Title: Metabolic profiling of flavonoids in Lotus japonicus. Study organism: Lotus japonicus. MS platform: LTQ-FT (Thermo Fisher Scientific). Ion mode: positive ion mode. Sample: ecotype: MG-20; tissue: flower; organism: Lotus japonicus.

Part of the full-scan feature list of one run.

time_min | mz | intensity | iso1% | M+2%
32.52 | 967.156 | 2.0e4 | - | -
32.52 | 233.052 | 1.7e4 | - | -
32.52 | 666.218 | 1.2e4 | - | -
32.52 | 1126.645 | 9.6e3 | - | -
32.52 | 465.080 | 9.5e3 | - | -
32.52 | 405.455 | 8.2e3 | - | -
32.52 | 1123.804 | 5.6e3 | - | -
32.52 | 287.162 | 5.3e3 | - | -
32.52 | 203.095 | 5.1e3 | - | -
32.52 | 224.735 | 4.3e3 | - | -
32.56 | 475.591 | 4.1e4 | 42 | -
32.56 | 1028.210 | 2.8e4 | - | -
32.56 | 315.121 | 2.7e4 | - | -
32.56 | 1180.722 | 2.3e4 | - | -
32.56 | 503.059 | 2.1e4 | - | -
32.56 | 487.076 | 2.0e4 | - | -
32.56 | 647.158 | 1.6e4 | - | -
32.56 | 243.543 | 1.2e4 | - | -
32.56 | 317.061 | 8.2e3 | - | -
32.56 | 317.058 | 7.2e3 | - | -
32.56 | 295.268 | 6.5e3 | - | -
32.56 | 463.087 | 6.5e3 | - | -
32.56 | 270.307 | 4.9e3 | - | -
32.56 | 270.137 | 4.8e3 | - | -
32.60 | 235.180 | 3.5e4 | - | -
32.60 | 475.585 | 2.0e4 | 84 | -
32.60 | 625.177 | 1.7e4 | - | -
32.60 | 701.383 | 1.7e4 | - | -
32.60 | 232.555 | 9.3e3 | - | -
32.60 | 1125.612 | 9.1e3 | - | -
32.60 | 1073.336 | 8.5e3 | - | -
32.60 | 243.541 | 7.5e3 | - | -
32.60 | 1123.526 | 6.7e3 | - | -
32.60 | 281.173 | 6.5e3 | - | -
32.60 | 561.864 | 6.3e3 | - | -
32.64 | 280.924 | 8.0e3 | - | -
32.68 | 266.233 | 3.9e4 | - | -
32.68 | 607.203 | 1.1e4 | - | -
32.68 | 810.300 | 4.5e3 | - | -
32.71 | 1113.234 | 4.3e4 | 63 | -
32.71 | 319.045 | 1.2e4 | - | -
32.71 | 818.982 | 8.5e3 | - | -
32.71 | 611.160 | 8.2e3 | - | -
32.75 | 536.228 | 3.6e4 | - | -
32.75 | 857.272 | 3.6e4 | 42 | -
32.75 | 209.051 | 3.1e4 | 27 | -
32.75 | 923.150 | 1.8e4 | - | -
32.75 | 225.542 | 1.6e4 | 44 | -
32.75 | 1059.362 | 1.6e4 | - | -
32.75 | 559.369 | 6.7e3 | - | -
32.79 | 314.081 | 4.1e4 | 24 | -
32.79 | 225.544 | 4.0e4 | 18 | -
32.79 | 473.069 | 3.2e4 | - | -
32.79 | 1270.332 | 2.5e4 | - | -
32.79 | 783.135 | 2.2e4 | 93 | -
32.79 | 558.095 | 2.0e4 | - | -
32.79 | 1162.374 | 1.6e4 | - | -
32.79 | 1124.742 | 1.2e4 | - | -
32.79 | 626.653 | 9.1e3 | - | -
32.79 | 224.185 | 7.7e3 | - | -
32.79 | 812.992 | 7.4e3 | - | -
32.79 | 649.113 | 6.0e3 | - | -
32.79 | 209.384 | 5.5e3 | - | -
32.79 | 1139.609 | 5.5e3 | - | -
32.83 | 266.233 | 3.8e4 | 17 | -
32.83 | 1307.223 | 3.6e4 | 61 | -
32.83 | 209.052 | 3.6e4 | 41 | -
32.83 | 314.077 | 2.6e4 | 38 | -
32.83 | 1123.489 | 2.2e4 | 109 | -
32.83 | 814.988 | 2.1e4 | - | -
32.83 | 816.986 | 1.6e4 | - | -
32.83 | 654.115 | 1.4e4 | - | -
32.83 | 1184.248 | 1.4e4 | - | -
32.83 | 951.262 | 1.2e4 | - | -
32.83 | 637.633 | 9.9e3 | - | -
32.83 | 1253.250 | 9.9e3 | - | -
32.83 | 209.386 | 8.1e3 | - | -
32.83 | 375.225 | 4.7e3 | - | -
32.87 | 959.204 | 4.2e4 | 101 | -
32.87 | 1291.257 | 2.8e4 | 65 | -
32.87 | 260.113 | 2.3e4 | - | -
32.87 | 324.569 | 2.2e4 | 31 | -
32.87 | 671.120 | 1.9e4 | - | -
32.87 | 637.644 | 1.7e4 | 69 | -
32.87 | 324.571 | 1.7e4 | 40 | -
32.87 | 1272.275 | 1.3e4 | 135 | -
32.87 | 324.566 | 1.1e4 | 64 | -
32.87 | 203.096 | 4.5e3 | - | -
32.91 | 914.257 | 1.6e4 | - | -
32.91 | 405.209 | 1.4e4 | - | -
32.91 | 374.082 | 1.2e4 | - | -
32.91 | 272.191 | 1.2e4 | - | -
32.91 | 1123.536 | 6.8e3 | - | -
32.91 | 374.902 | 6.5e3 | - | -
32.91 | 378.044 | 3.5e3 | - | -
32.99 | 581.138 | 4.3e4 | 35 | -
32.99 | 666.233 | 3.9e4 | 35 | -
32.99 | 694.784 | 1.8e4 | - | -
32.99 | 697.198 | 1.7e4 | - | -
33.03 | 290.575 | 3.7e4 | 33 | -
